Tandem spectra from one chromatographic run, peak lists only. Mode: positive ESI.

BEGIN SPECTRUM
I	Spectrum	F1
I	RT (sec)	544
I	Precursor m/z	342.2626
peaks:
119.0811, 336
121.0963, 616
123.0739, 251
123.1121, 268
131.0792, 406
133.0957, 567
135.1112, 634
141.9523, 434
147.1121, 296
149.1275, 472
151.1072, 238
153.1227, 208
155.1016, 267
159.1122, 277
163.1432, 440
165.1226, 303
169.1178, 445
173.1279, 352
177.1583, 276
181.1541, 236
219.2064, 274
240.2288, 688
243.2076, 350
251.2346, 225
261.2190, 759
279.2281, 242
283.2607, 999
340.3569, 559
END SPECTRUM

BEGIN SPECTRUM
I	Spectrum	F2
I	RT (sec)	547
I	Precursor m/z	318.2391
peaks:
121.0955, 440
133.9251, 371
135.9204, 400
155.1015, 611
159.1102, 193
166.0020, 188
169.0140, 276
169.1201, 296
172.8556, 296
173.8655, 230
173.9999, 235
180.1339, 215
183.9967, 259
185.8915, 186
187.1096, 252
190.9282, 371
191.9364, 308
199.8576, 364
202.9069, 227
219.1709, 901
231.8677, 198
235.8496, 447
255.2307, 999
256.2615, 181
259.1711, 222
270.2424, 603
314.3381, 222
318.2406, 720
END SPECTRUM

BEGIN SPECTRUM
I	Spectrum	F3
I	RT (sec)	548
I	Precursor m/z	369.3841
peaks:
268.2610, 33
283.2614, 145
320.2544, 40
324.3247, 999
325.3279, 248
326.3328, 34
369.3842, 28
END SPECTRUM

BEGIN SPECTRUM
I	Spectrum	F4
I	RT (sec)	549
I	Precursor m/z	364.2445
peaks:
123.0770, 21
133.0954, 26
141.0872, 30
147.1095, 22
165.9430, 22
170.1129, 28
171.9747, 21
179.0664, 23
186.1441, 26
192.0944, 56
194.1105, 73
196.1667, 30
206.1143, 32
217.9965, 21
224.1223, 23
225.0395, 22
232.0723, 22
235.1099, 22
263.2335, 28
280.1525, 24
316.2272, 33
318.2391, 251
319.2414, 46
320.2552, 280
321.2584, 80
324.3251, 999
327.1624, 35
364.2449, 141
END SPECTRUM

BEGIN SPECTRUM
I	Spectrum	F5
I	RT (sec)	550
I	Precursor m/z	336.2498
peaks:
147.1114, 27
163.1073, 26
206.1126, 23
220.1275, 999
221.1317, 127
234.1420, 61
278.2471, 24
279.2490, 23
295.2713, 31
334.2351, 21
336.2494, 20
END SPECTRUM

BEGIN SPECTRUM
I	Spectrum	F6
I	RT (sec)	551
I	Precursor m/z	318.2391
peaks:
119.0793, 146
123.1122, 154
133.0949, 216
135.9214, 159
137.0910, 162
140.9817, 288
147.1114, 136
151.1058, 156
154.1163, 151
155.9886, 163
158.0073, 145
166.9970, 130
169.0134, 378
169.1176, 126
172.8574, 237
174.0007, 160
181.0135, 174
183.1342, 122
183.1715, 165
186.1441, 148
187.1085, 161
219.1712, 399
244.0440, 159
255.2291, 999
256.2305, 170
256.2622, 179
270.2419, 163
318.2392, 476
END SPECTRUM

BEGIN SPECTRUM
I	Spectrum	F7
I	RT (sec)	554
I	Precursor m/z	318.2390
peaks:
119.0799, 182
131.0804, 293
133.0963, 567
139.1081, 209
141.0864, 216
147.1107, 221
155.1015, 788
156.1068, 216
158.0050, 198
159.1115, 187
161.1264, 241
169.0134, 270
169.1185, 486
170.0057, 283
172.0219, 295
172.1263, 216
183.9972, 360
186.1440, 198
190.8700, 274
212.8762, 191
217.8560, 259
219.1696, 999
220.1727, 236
225.0406, 196
233.8560, 205
255.2289, 769
306.7912, 184
318.2385, 952
END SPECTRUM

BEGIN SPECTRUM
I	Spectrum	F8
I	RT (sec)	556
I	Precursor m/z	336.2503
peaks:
121.0938, 27
131.0789, 24
135.1114, 46
145.0969, 40
149.1274, 24
154.1187, 64
155.9907, 31
161.1265, 25
169.1168, 26
195.1333, 31
206.1109, 78
220.1272, 999
221.1303, 170
226.0478, 24
230.8876, 25
234.1448, 34
261.2199, 61
275.2372, 26
277.2624, 44
278.2463, 195
281.2631, 27
295.2726, 218
296.2769, 31
305.2132, 29
318.2394, 43
332.2151, 25
334.2385, 26
336.2513, 36
END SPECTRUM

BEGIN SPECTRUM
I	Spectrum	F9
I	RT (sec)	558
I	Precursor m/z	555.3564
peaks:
157.0922, 56
171.1452, 91
199.1382, 34
227.1977, 65
242.0443, 36
243.1715, 288
244.1742, 66
256.1631, 80
263.2345, 44
272.1988, 999
273.2028, 197
277.2138, 34
318.2380, 134
329.2208, 59
340.1898, 53
349.1689, 36
357.2169, 592
358.2197, 164
366.1701, 35
371.2695, 308
372.2714, 85
372.3444, 59
383.2674, 35
386.1553, 56
399.2635, 60
428.2905, 59
456.2861, 195
457.2895, 57
END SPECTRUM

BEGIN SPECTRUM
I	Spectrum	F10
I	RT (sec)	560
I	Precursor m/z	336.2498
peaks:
135.1117, 44
145.0959, 21
153.1222, 39
206.1114, 999
207.1152, 93
219.8561, 33
220.1279, 176
221.1300, 67
251.2321, 32
261.2163, 41
277.2588, 36
278.2460, 110
279.2484, 33
295.2720, 84
296.2726, 22
319.2739, 29
END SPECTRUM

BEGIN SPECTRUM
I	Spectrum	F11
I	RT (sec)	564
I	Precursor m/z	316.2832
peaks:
116.0656, 53
121.0957, 39
123.0759, 22
123.1119, 30
133.0954, 40
135.1111, 33
135.9206, 27
149.1273, 37
155.1022, 53
165.1222, 28
169.0131, 30
219.1703, 59
254.2469, 44
255.2293, 999
256.2327, 185
256.2609, 22
298.2722, 412
299.2766, 99
END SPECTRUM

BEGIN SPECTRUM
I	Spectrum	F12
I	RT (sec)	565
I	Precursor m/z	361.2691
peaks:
119.0802, 194
121.0956, 240
123.0754, 229
135.1107, 354
137.1271, 192
142.1167, 217
150.0951, 179
155.1011, 348
161.1281, 251
171.1309, 179
177.1238, 165
177.1590, 225
181.1163, 254
194.1115, 254
243.2074, 306
245.2242, 257
261.2190, 476
263.2347, 195
270.0847, 182
283.2615, 388
308.2949, 215
318.2409, 580
319.2417, 231
320.1815, 172
320.2547, 328
358.2363, 163
358.3459, 999
359.3494, 211
END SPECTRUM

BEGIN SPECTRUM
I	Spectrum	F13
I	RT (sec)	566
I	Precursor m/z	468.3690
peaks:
141.9522, 167
142.1168, 218
154.1181, 297
155.1019, 619
161.1274, 192
169.9989, 225
170.1138, 454
172.1292, 237
173.0743, 168
175.1434, 220
183.0308, 155
194.9361, 250
245.2231, 324
246.2279, 162
247.2396, 187
263.2344, 358
265.2496, 242
277.2136, 328
279.2289, 217
280.2615, 198
280.8669, 159
282.2776, 999
283.2798, 204
318.2386, 245
333.1745, 155
351.1873, 155
415.3258, 164
466.4935, 193
END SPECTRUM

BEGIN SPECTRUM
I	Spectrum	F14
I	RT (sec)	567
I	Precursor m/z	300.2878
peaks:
119.0810, 320
121.0962, 830
122.1003, 272
125.0904, 283
131.0806, 385
133.0957, 175
135.1114, 999
136.1131, 208
149.0907, 442
149.1280, 771
150.1318, 272
151.1430, 214
153.1219, 471
154.1256, 420
162.1223, 173
163.1432, 254
164.1472, 183
167.1381, 388
169.1175, 553
172.8571, 552
177.1593, 190
183.1338, 378
189.8603, 208
190.8674, 175
212.2330, 346
240.2666, 562
282.2774, 184
298.3448, 348
END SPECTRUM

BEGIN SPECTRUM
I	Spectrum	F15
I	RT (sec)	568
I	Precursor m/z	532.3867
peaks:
121.0598, 114
133.0804, 245
151.0698, 95
155.1012, 129
163.1063, 89
165.0865, 296
172.1287, 122
177.1079, 160
194.1111, 121
209.1130, 140
220.1271, 300
233.1877, 519
234.1890, 98
238.1011, 97
238.1383, 94
239.1472, 94
242.1722, 152
270.2419, 231
277.2144, 823
278.2174, 125
296.3303, 120
318.2392, 999
319.2425, 225
335.1859, 89
337.1802, 173
352.1949, 115
366.2598, 98
403.2343, 127
END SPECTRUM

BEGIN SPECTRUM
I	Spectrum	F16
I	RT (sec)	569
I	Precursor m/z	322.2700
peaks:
119.0808, 214
121.0962, 321
123.0750, 237
123.1127, 238
125.0910, 192
133.0965, 172
135.0750, 372
135.1111, 328
137.1265, 227
147.1123, 814
155.9885, 200
161.1286, 467
179.1756, 190
186.2171, 999
190.8671, 171
201.1226, 170
202.8693, 187
215.8849, 369
220.8667, 209
230.8613, 214
242.7978, 179
243.8836, 231
245.2228, 192
260.1965, 190
263.2357, 197
264.2384, 174
318.2401, 278
319.2426, 288
END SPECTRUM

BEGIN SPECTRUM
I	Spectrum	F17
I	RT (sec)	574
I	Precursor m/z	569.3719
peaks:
155.1013, 62
171.1088, 196
171.1437, 83
220.1273, 65
243.1716, 141
244.1742, 56
245.2227, 63
266.2808, 62
272.1991, 999
273.2031, 182
279.0907, 56
282.2774, 69
283.0944, 106
283.2614, 75
284.2934, 108
318.2397, 90
343.2378, 407
344.2429, 94
349.1687, 59
371.2322, 771
371.2684, 333
372.2356, 216
372.2734, 164
386.1550, 52
399.2649, 163
400.2685, 65
470.3016, 134
471.3056, 63
END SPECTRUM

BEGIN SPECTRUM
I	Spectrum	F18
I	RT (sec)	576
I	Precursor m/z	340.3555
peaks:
119.0810, 60
121.0958, 62
133.0954, 58
135.0738, 39
135.1114, 89
142.1167, 31
145.0959, 52
147.1125, 38
149.1275, 62
153.1230, 46
155.1025, 47
159.1122, 41
163.1432, 36
167.1389, 37
169.1181, 45
172.1278, 48
175.1429, 69
177.1593, 31
179.1373, 56
233.2244, 56
240.2294, 114
243.2064, 40
245.2236, 63
261.2197, 57
279.2310, 31
283.2622, 66
295.2736, 32
340.3562, 999
END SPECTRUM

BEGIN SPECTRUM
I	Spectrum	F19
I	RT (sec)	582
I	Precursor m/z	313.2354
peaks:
119.0797, 122
121.0961, 103
123.1107, 109
133.0952, 270
135.0755, 122
135.1111, 242
139.1066, 207
141.1225, 122
145.0957, 209
147.1129, 99
149.0897, 110
151.1057, 109
153.0867, 109
154.9979, 105
155.1015, 292
163.1068, 149
165.1228, 183
169.1177, 999
179.1385, 240
181.1178, 220
183.1348, 111
219.1696, 133
237.8768, 103
247.2028, 811
248.2079, 129
255.2296, 391
256.2328, 106
275.1998, 116
END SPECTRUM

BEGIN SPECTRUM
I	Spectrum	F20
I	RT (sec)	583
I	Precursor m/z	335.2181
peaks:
155.1014, 115
161.0910, 106
161.1281, 109
164.8688, 107
186.8730, 85
203.1384, 87
206.1110, 326
219.8584, 114
220.1271, 999
221.1285, 143
222.1334, 96
227.1983, 94
240.2659, 161
241.2690, 115
248.1616, 101
249.8298, 239
254.8674, 89
267.8393, 88
270.2394, 103
272.8779, 115
275.0695, 103
277.8361, 163
284.2918, 85
295.2726, 163
296.3279, 129
297.2883, 114
297.3300, 91
332.2173, 164
END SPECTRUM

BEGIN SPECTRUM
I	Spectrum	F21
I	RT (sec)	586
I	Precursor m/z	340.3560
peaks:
119.0803, 32
121.0955, 74
123.0758, 26
123.1115, 31
131.0798, 27
133.0958, 35
135.0742, 28
135.1118, 70
145.0952, 37
149.1281, 45
153.1230, 37
161.1273, 37
163.1065, 28
163.1440, 58
165.0859, 34
169.1185, 29
173.1292, 31
175.1425, 25
177.1585, 35
179.1400, 28
189.1574, 35
240.2288, 103
261.2183, 35
263.2334, 51
280.2625, 26
283.2609, 54
295.2714, 31
340.3565, 999
END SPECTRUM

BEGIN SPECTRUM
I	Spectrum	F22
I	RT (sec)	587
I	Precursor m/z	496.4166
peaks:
147.1115, 29
152.1014, 49
153.0860, 33
154.1175, 36
170.1136, 69
199.1436, 53
211.1444, 78
216.1187, 41
245.2231, 109
251.1769, 193
252.1815, 50
253.1924, 136
261.2205, 29
262.2507, 40
263.2348, 127
264.2392, 28
280.2610, 96
283.2039, 48
284.2104, 34
293.2244, 72
307.2383, 30
320.2534, 33
377.3205, 180
378.3220, 38
409.3469, 225
410.3504, 54
494.5318, 30
496.4163, 999
END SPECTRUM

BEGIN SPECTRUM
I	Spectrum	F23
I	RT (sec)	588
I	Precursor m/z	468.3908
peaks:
133.0808, 819
141.9539, 163
142.1172, 130
152.1019, 321
153.0869, 140
155.1020, 952
168.1338, 129
170.1129, 999
172.1289, 626
177.1078, 449
179.1386, 129
184.0136, 243
195.1208, 155
233.2238, 135
239.1461, 172
245.2242, 186
261.2180, 191
263.2357, 264
277.2147, 252
279.2308, 368
280.2617, 339
283.1736, 670
296.2566, 449
311.2936, 262
318.2402, 170
368.3528, 489
369.3542, 158
466.5006, 129
END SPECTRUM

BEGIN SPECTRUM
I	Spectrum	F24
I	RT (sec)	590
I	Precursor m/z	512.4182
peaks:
133.0805, 491
154.1181, 90
155.1009, 244
168.1333, 101
170.1124, 104
177.1076, 281
192.9560, 134
194.1101, 90
194.9377, 104
202.9537, 211
204.9303, 98
215.9734, 218
217.9533, 225
238.1019, 634
245.2228, 186
263.2343, 227
270.3045, 116
277.2150, 118
278.2452, 93
280.2632, 216
283.1726, 101
318.2386, 253
320.2585, 97
327.1989, 255
328.2050, 105
508.5461, 999
509.5494, 736
510.5539, 167
END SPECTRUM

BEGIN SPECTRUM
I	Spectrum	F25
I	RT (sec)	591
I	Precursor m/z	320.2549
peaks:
123.0749, 176
133.0953, 387
135.1111, 419
137.0898, 147
155.1021, 175
155.9914, 192
167.9123, 176
170.0061, 271
171.1112, 173
172.8578, 238
173.1269, 153
174.0013, 187
183.9980, 152
185.0061, 207
185.8884, 221
199.8567, 204
215.8616, 303
219.1712, 999
235.8467, 258
253.8600, 164
255.2281, 708
256.2348, 317
279.0906, 182
301.1416, 176
302.1428, 189
318.2409, 438
318.3104, 288
320.2537, 268
END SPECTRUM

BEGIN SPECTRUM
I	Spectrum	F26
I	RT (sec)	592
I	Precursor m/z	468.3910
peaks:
128.1378, 64
133.0807, 128
142.1171, 109
152.1027, 166
153.0867, 115
154.1186, 94
155.1020, 280
168.1342, 72
169.9976, 84
170.1129, 999
172.1291, 267
177.1079, 108
194.1105, 69
204.9332, 66
239.1468, 64
245.2226, 129
263.2348, 186
264.2399, 72
277.2155, 126
279.2301, 238
280.2336, 67
280.2621, 242
281.2624, 89
283.1740, 94
296.2572, 197
311.2926, 73
368.3521, 120
466.4979, 120
END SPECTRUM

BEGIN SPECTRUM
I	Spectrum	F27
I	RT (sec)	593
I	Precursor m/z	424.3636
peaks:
133.0808, 34
149.0181, 29
177.1071, 31
195.1184, 33
221.9581, 23
239.1459, 999
240.1492, 116
278.0217, 65
324.3239, 61
335.1881, 37
338.1930, 24
340.0220, 27
406.3327, 41
407.3372, 104
408.3423, 24
421.1232, 42
421.3423, 22
424.3638, 30
END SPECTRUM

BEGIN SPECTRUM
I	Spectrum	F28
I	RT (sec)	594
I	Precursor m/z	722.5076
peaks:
133.0806, 380
147.0755, 89
155.1016, 55
165.0861, 167
175.0909, 77
177.1075, 358
180.0939, 57
191.1024, 79
194.1106, 94
209.1139, 153
211.1302, 116
221.1351, 73
247.2027, 632
248.2052, 143
252.1174, 59
273.2198, 140
274.2215, 60
291.2299, 999
292.2333, 271
294.2378, 57
318.2398, 166
320.2560, 67
335.2572, 163
366.2601, 112
378.2237, 121
394.2972, 59
551.5054, 440
552.5083, 142
END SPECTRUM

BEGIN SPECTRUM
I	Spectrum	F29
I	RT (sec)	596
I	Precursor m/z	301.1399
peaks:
119.0798, 476
121.0968, 422
123.1128, 282
128.8666, 235
133.0963, 515
135.1120, 461
141.0860, 230
147.1111, 547
155.9907, 271
163.1426, 506
165.9733, 919
169.1182, 323
170.1206, 239
170.1511, 245
172.8579, 999
174.8557, 250
189.8612, 556
190.8670, 500
193.1913, 237
199.8552, 327
200.8630, 265
208.8780, 377
212.2336, 943
229.0273, 450
231.0079, 271
247.0750, 926
265.0847, 310
298.3098, 377
END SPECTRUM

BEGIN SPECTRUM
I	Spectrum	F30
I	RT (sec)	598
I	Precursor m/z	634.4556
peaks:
133.0806, 141
147.0753, 42
165.0861, 115
177.1077, 116
209.1133, 86
220.1271, 73
221.1354, 36
247.2029, 312
248.2062, 68
261.2192, 36
263.2345, 36
273.2209, 42
275.1985, 38
277.2144, 38
280.2613, 62
290.2070, 50
291.2302, 627
292.2326, 185
296.2562, 34
302.2436, 49
318.2389, 999
319.2426, 214
320.2541, 149
334.2343, 53
335.2569, 46
336.2132, 29
336.2512, 150
337.2557, 31
END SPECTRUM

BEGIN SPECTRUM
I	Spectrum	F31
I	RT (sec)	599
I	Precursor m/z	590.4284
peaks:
121.0607, 37
133.0805, 211
147.0747, 98
165.0860, 144
166.0894, 41
175.0922, 33
177.1081, 185
191.1021, 40
193.1187, 32
209.1137, 227
211.1287, 38
221.1340, 68
247.2028, 641
248.2066, 123
253.1399, 32
261.2181, 71
273.2177, 102
277.0155, 36
277.2156, 35
279.2298, 176
290.2066, 39
291.2305, 999
292.2326, 210
296.2569, 170
318.2391, 98
319.2423, 37
335.2578, 48
447.2576, 42
END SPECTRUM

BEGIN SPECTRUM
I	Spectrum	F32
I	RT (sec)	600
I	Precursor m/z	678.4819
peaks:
133.0802, 165
177.1071, 130
194.1112, 212
206.1117, 106
236.1225, 98
247.2017, 109
252.1178, 102
291.2301, 381
292.2321, 122
302.2433, 999
303.2471, 586
318.2394, 543
319.2426, 171
320.2557, 212
334.2339, 284
336.2500, 229
348.2495, 180
350.2296, 352
351.1816, 81
352.2451, 205
364.2453, 265
366.2607, 929
367.2639, 201
495.2657, 125
551.3306, 286
552.3329, 171
607.3929, 247
608.3965, 94
END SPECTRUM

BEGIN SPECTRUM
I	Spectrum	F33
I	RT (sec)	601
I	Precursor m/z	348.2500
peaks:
137.1016, 96
147.1126, 76
154.9963, 67
155.1010, 82
161.1280, 62
170.0065, 60
172.1288, 87
175.1448, 120
180.0946, 68
194.1126, 140
200.8642, 81
227.1967, 181
241.2324, 65
245.0595, 158
246.0596, 71
247.0376, 90
247.0749, 999
248.0780, 143
263.0706, 91
263.2350, 81
265.0889, 95
282.2771, 71
284.2663, 116
291.0650, 598
292.0699, 99
302.2435, 187
309.0754, 176
346.3468, 69
END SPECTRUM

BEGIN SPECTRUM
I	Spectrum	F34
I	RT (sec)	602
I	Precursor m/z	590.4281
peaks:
133.0805, 239
147.0753, 57
165.0859, 180
177.1073, 214
178.1108, 55
191.1041, 66
193.1174, 44
209.1135, 152
211.1286, 46
221.1342, 61
247.2028, 593
248.2066, 88
261.2202, 64
263.2330, 71
273.2214, 50
277.0155, 40
279.2303, 260
280.2623, 62
289.2494, 55
291.2299, 999
292.2329, 172
296.2564, 193
297.2603, 45
302.2426, 150
318.2392, 82
335.2585, 74
336.1824, 53
447.2589, 71
END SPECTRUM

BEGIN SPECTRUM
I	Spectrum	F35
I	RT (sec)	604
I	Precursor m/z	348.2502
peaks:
133.0954, 153
133.9257, 191
137.1021, 244
139.1073, 129
153.1225, 157
155.1017, 213
170.0057, 136
171.0143, 136
172.8577, 166
176.9681, 172
211.2001, 131
219.1713, 310
222.1063, 214
227.1978, 303
227.8004, 129
229.0288, 294
236.1215, 161
241.2326, 268
247.0752, 999
248.1244, 178
263.0696, 148
263.2341, 128
275.1992, 151
291.0664, 957
292.0668, 284
302.2431, 613
303.2457, 336
309.0758, 155
END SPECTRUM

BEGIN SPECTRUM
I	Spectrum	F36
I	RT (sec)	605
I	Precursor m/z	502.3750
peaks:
121.0594, 62
133.0811, 76
147.0753, 51
149.0904, 23
165.0861, 173
170.1125, 25
177.1078, 50
209.1135, 82
228.2283, 89
239.2339, 85
240.2363, 23
247.2029, 287
248.2070, 41
256.2612, 94
261.2186, 29
264.2662, 43
266.2822, 428
267.2847, 90
268.2978, 999
269.3010, 93
291.2298, 301
292.2334, 65
302.2446, 25
315.1786, 27
318.2395, 65
359.2051, 57
408.4199, 39
500.4842, 46
END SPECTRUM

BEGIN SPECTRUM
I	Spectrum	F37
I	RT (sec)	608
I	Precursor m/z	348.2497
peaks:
135.0745, 395
137.1015, 642
147.1109, 573
155.1009, 289
165.1257, 300
170.0063, 304
172.1265, 302
172.8568, 611
173.1340, 267
189.1592, 273
194.1113, 494
219.8546, 273
227.1964, 335
229.0265, 333
236.1229, 498
245.0587, 426
247.0757, 999
248.1233, 545
255.8772, 381
276.1547, 326
283.2619, 445
284.2624, 254
291.0659, 809
302.2437, 928
303.2473, 309
304.2807, 373
346.2719, 315
346.3455, 282
END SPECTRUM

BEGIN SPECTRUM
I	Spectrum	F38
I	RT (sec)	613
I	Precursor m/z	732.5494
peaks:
133.0811, 747
154.9976, 199
158.0056, 199
172.0007, 271
177.1079, 999
194.1124, 880
225.0405, 295
226.0486, 270
248.0113, 208
262.0258, 532
268.0601, 263
277.2142, 307
280.2613, 226
302.2447, 633
305.2440, 273
318.2390, 620
319.2436, 197
336.1838, 247
336.2491, 246
349.1679, 207
352.1766, 403
366.1608, 245
366.2631, 385
370.1851, 207
388.1520, 286
422.3259, 685
437.1956, 214
633.4570, 452
END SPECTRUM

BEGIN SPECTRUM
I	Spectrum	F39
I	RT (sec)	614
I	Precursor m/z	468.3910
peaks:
133.0807, 999
134.0845, 129
151.0919, 73
152.1017, 81
153.0863, 83
155.1023, 102
170.1130, 796
171.1159, 87
171.1427, 80
172.1287, 102
177.1080, 806
178.1116, 66
194.1112, 71
195.1188, 220
221.1353, 67
227.1970, 328
239.1462, 308
240.1497, 91
245.2231, 190
263.2349, 138
270.2412, 201
277.2150, 103
279.2318, 76
280.2628, 141
283.1735, 869
284.1770, 158
336.1812, 75
466.4989, 128
END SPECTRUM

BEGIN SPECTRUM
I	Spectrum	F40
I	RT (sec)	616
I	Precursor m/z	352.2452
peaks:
121.0963, 117
131.0799, 118
137.1010, 366
147.1122, 123
150.0847, 162
151.1069, 210
155.0998, 208
159.1129, 154
166.9756, 117
169.1172, 184
180.0943, 233
181.1167, 131
194.1103, 999
210.1056, 148
220.1283, 115
222.1053, 255
227.1978, 150
234.1053, 164
236.1226, 262
248.1223, 258
257.9140, 138
275.1991, 203
277.2133, 117
289.7899, 134
299.7847, 342
304.1897, 120
310.3075, 136
349.1857, 251
END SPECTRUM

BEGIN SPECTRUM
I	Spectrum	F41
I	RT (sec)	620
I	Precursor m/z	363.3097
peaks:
121.0963, 54
133.0954, 100
141.9539, 72
149.0178, 58
153.0850, 64
154.9980, 70
155.0826, 55
155.1012, 58
166.0778, 52
170.1148, 55
173.1270, 66
176.9999, 71
177.1221, 77
179.1020, 73
180.0943, 53
194.1135, 162
217.1163, 60
230.0661, 54
230.8873, 60
244.1545, 122
258.0586, 83
280.1537, 81
289.1748, 55
318.2385, 582
320.2551, 999
321.2594, 190
327.2690, 67
361.2256, 72
END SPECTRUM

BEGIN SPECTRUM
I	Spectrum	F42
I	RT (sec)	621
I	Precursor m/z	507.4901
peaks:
135.1117, 33
149.1278, 43
163.1436, 50
170.1498, 21
184.1658, 29
198.1811, 26
219.2073, 362
220.2105, 58
237.2183, 282
238.2217, 48
239.2334, 53
254.2454, 999
255.2488, 164
256.2598, 107
266.2821, 178
267.2856, 34
268.2979, 707
269.3012, 148
318.2388, 27
504.5151, 65
505.5190, 32
END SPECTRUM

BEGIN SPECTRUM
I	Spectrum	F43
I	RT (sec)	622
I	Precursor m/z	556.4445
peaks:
133.0805, 999
155.1014, 225
158.1488, 204
169.1901, 190
177.1078, 680
194.1100, 201
199.1277, 169
221.1356, 171
224.1223, 163
225.0406, 180
233.1885, 144
244.0443, 150
261.2182, 202
270.2415, 217
276.2272, 258
277.2140, 259
280.2635, 151
304.2579, 194
308.1656, 187
311.2925, 350
312.2960, 134
318.2408, 207
327.2012, 220
366.2610, 167
371.2253, 166
396.3828, 169
397.3848, 155
507.5349, 147
END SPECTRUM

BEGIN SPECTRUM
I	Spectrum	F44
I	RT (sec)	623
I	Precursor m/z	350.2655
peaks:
137.1016, 160
140.9829, 90
154.1175, 87
155.1020, 510
156.1053, 113
161.1263, 82
165.1096, 100
172.1299, 154
173.1138, 108
194.1112, 999
210.1060, 103
222.1049, 87
227.1980, 109
234.1036, 78
236.1219, 152
247.0748, 220
248.1228, 128
249.1286, 78
254.8668, 94
271.7774, 80
276.1584, 80
289.7875, 126
291.0636, 86
299.7828, 130
302.2426, 79
304.1880, 83
304.2599, 196
307.1663, 91
END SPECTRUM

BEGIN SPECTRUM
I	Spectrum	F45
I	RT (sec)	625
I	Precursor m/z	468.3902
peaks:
133.0807, 999
135.1117, 106
154.1180, 414
155.1018, 110
165.0876, 94
170.1128, 656
171.1452, 243
177.1081, 510
179.1373, 92
188.1232, 92
195.1181, 118
227.1974, 411
233.1870, 127
239.1454, 152
245.2235, 139
261.2190, 99
263.2344, 204
270.2412, 137
270.2779, 399
277.2141, 131
279.2302, 163
280.2615, 226
282.2763, 120
283.1737, 244
335.1889, 192
338.1950, 88
368.3521, 140
466.5004, 166
END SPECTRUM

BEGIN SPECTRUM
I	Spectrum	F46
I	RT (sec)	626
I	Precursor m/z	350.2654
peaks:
137.1015, 345
155.1028, 643
156.1045, 206
165.1089, 221
184.0212, 227
194.1112, 715
195.1132, 258
206.1097, 199
220.1266, 220
222.1055, 462
222.1431, 302
227.1974, 384
236.1220, 382
245.0580, 307
247.0747, 241
247.1488, 248
248.1241, 356
254.8654, 342
257.7992, 206
264.1533, 221
276.1526, 207
289.7915, 270
291.0670, 296
299.7853, 568
302.2441, 258
302.2614, 218
304.2583, 999
350.2661, 269
END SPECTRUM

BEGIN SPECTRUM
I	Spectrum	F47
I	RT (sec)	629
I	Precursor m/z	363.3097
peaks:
133.0806, 133
135.1105, 99
137.0995, 69
151.0951, 71
155.1010, 189
161.1275, 91
169.9979, 76
173.0759, 69
176.1399, 94
181.1536, 76
185.1280, 87
194.0327, 66
236.1229, 72
237.8966, 70
243.1570, 69
256.2603, 147
261.2200, 83
280.1490, 81
316.2215, 80
318.2398, 458
319.2432, 129
320.2542, 999
321.2573, 241
322.1986, 69
324.3612, 106
327.2714, 67
360.2257, 111
360.3635, 89
END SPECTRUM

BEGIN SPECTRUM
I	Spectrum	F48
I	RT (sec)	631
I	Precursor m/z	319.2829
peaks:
116.0663, 168
129.0628, 218
133.0972, 135
133.9245, 328
135.9202, 172
155.1014, 236
155.9901, 134
158.0072, 193
161.1271, 135
169.0139, 332
171.1336, 141
172.1277, 134
175.9956, 163
183.9984, 135
185.9937, 134
191.0365, 138
194.1108, 135
197.1481, 264
202.8687, 155
203.1395, 204
219.1717, 701
219.2069, 177
220.1750, 332
233.8526, 230
235.0345, 137
255.2294, 999
256.2339, 503
259.1489, 186
END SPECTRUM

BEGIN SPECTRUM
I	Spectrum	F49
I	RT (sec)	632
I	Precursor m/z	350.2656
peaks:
117.0648, 240
121.0953, 294
136.0699, 301
137.1021, 480
155.1020, 521
166.8832, 238
172.0017, 257
172.1299, 264
180.0945, 308
194.1108, 999
196.1353, 255
210.1073, 231
220.1255, 268
222.1057, 621
236.1228, 528
237.1257, 264
248.1220, 541
262.1382, 279
278.2454, 242
289.1242, 284
289.7868, 362
291.0673, 325
299.7852, 273
302.2456, 270
304.1884, 292
304.2596, 569
332.2177, 257
346.3445, 251
END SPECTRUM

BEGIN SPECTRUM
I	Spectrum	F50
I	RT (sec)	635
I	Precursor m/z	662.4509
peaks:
133.0808, 442
165.0868, 203
177.1077, 407
194.1112, 125
205.1031, 280
209.1130, 117
220.1275, 336
247.2030, 615
248.2062, 144
273.2193, 107
291.2303, 999
292.2334, 217
302.2436, 325
304.2591, 108
318.2391, 714
319.2433, 144
320.2542, 142
334.2345, 264
336.2499, 307
350.2294, 179
350.2662, 279
364.2453, 184
366.2616, 351
495.2677, 320
496.2705, 125
551.3314, 328
552.3337, 135
662.4509, 117
END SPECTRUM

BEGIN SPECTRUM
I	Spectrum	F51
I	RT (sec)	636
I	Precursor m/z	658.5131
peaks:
133.0806, 999
155.1015, 222
172.1294, 131
177.1077, 935
194.1113, 127
205.1032, 206
220.1272, 222
221.1344, 255
245.2234, 158
247.2029, 501
263.2349, 286
280.2615, 289
282.2769, 176
291.2305, 720
302.2443, 381
318.2392, 814
319.2434, 131
320.2545, 131
332.2179, 179
334.2338, 233
336.2502, 186
350.2291, 120
350.2661, 250
364.2462, 209
366.2607, 471
459.2809, 323
495.2675, 272
551.3306, 247
END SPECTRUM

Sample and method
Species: Aspergillus terreus
Mass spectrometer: impact II
Medium: AF6
Method: impact II
Strain: NIH2624
Project: Aspergillus terreus NIH2624 in different media
MassIVE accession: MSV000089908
